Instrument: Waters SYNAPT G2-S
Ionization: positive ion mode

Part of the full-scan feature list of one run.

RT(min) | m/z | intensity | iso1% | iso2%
14.00 | 172.862 | 1.6e3 | - | -
14.00 | 453.785 | 9.6e2 | - | -
14.00 | 408.787 | 7.3e2 | - | -
14.00 | 151.945 | 7.3e2 | - | -
14.00 | 149.954 | 5.7e2 | - | -
14.00 | 115.940 | 4.9e2 | - | -
14.00 | 308.866 | 4.8e2 | - | -
14.00 | 336.862 | 3.0e2 | - | -
14.00 | 237.369 | 2.5e2 | - | -
14.00 | 249.396 | 2.5e2 | - | -
14.00 | 225.857 | 2.4e2 | - | -
14.00 | 265.869 | 1.9e2 | - | -
14.08 | 240.392 | 1.0e3 | - | -
14.08 | 392.813 | 6.8e2 | - | -
14.08 | 196.411 | 5.6e2 | - | -
14.08 | 201.403 | 4.6e2 | - | -
14.08 | 202.896 | 4.4e2 | - | -
14.08 | 187.405 | 4.1e2 | - | -
14.08 | 180.425 | 3.9e2 | - | -
14.08 | 112.976 | 3.0e2 | - | -
14.08 | 309.854 | 2.8e2 | - | -
14.08 | 264.344 | 2.8e2 | - | -
14.08 | 219.413 | 2.7e2 | - | -
14.08 | 179.937 | 2.7e2 | - | -
14.08 | 226.954 | 2.4e2 | - | -
14.08 | 129.957 | 2.1e2 | - | -
14.08 | 378.782 | 2.1e2 | - | -
14.14 | 192.930 | 1.2e3 | - | -
14.14 | 168.918 | 9.0e2 | - | -
14.14 | 412.762 | 7.9e2 | - | -
14.14 | 278.343 | 6.9e2 | - | -
14.14 | 239.353 | 4.7e2 | - | -
14.14 | 413.764 | 3.8e2 | - | -
14.14 | 124.976 | 3.6e2 | - | -
14.14 | 287.853 | 3.3e2 | - | -
14.14 | 248.359 | 3.2e2 | - | -
14.14 | 451.790 | 2.8e2 | - | -
14.14 | 140.971 | 2.8e2 | - | -
14.14 | 211.926 | 2.7e2 | - | -
14.14 | 182.934 | 2.4e2 | - | -
14.14 | 335.820 | 2.4e2 | - | -
14.14 | 308.828 | 1.9e2 | - | -
14.22 | 159.959 | 9.2e2 | - | -
14.22 | 309.858 | 6.6e2 | - | -
14.22 | 263.865 | 5.8e2 | - | -
14.22 | 243.898 | 5.1e2 | - | -
14.22 | 193.936 | 4.8e2 | - | -
14.22 | 220.928 | 4.7e2 | - | -
14.22 | 299.831 | 3.2e2 | - | -
14.22 | 489.732 | 2.6e2 | - | -
14.22 | 229.878 | 2.5e2 | - | -
14.28 | 197.911 | 1.1e3 | - | -
14.28 | 110.961 | 6.1e2 | - | -
14.28 | 248.904 | 5.0e2 | - | -
14.28 | 234.379 | 3.7e2 | - | -
14.28 | 246.371 | 3.2e2 | - | -
14.28 | 313.846 | 2.1e2 | - | -
14.36 | 229.141 | 1.8e3 | - | -
14.36 | 169.933 | 6.6e2 | - | -
14.36 | 409.763 | 4.3e2 | - | -
14.36 | 361.817 | 1.9e2 | - | -
14.41 | 224.909 | 4.1e2 | - | -
14.41 | 107.951 | 2.6e2 | - | -
14.41 | 216.873 | 2.4e2 | - | -
14.41 | 290.836 | 2.1e2 | - | -
14.47 | 270.906 | 1.1e3 | - | -
14.47 | 248.893 | 2.3e2 | - | -
14.47 | 205.417 | 2.0e2 | - | -
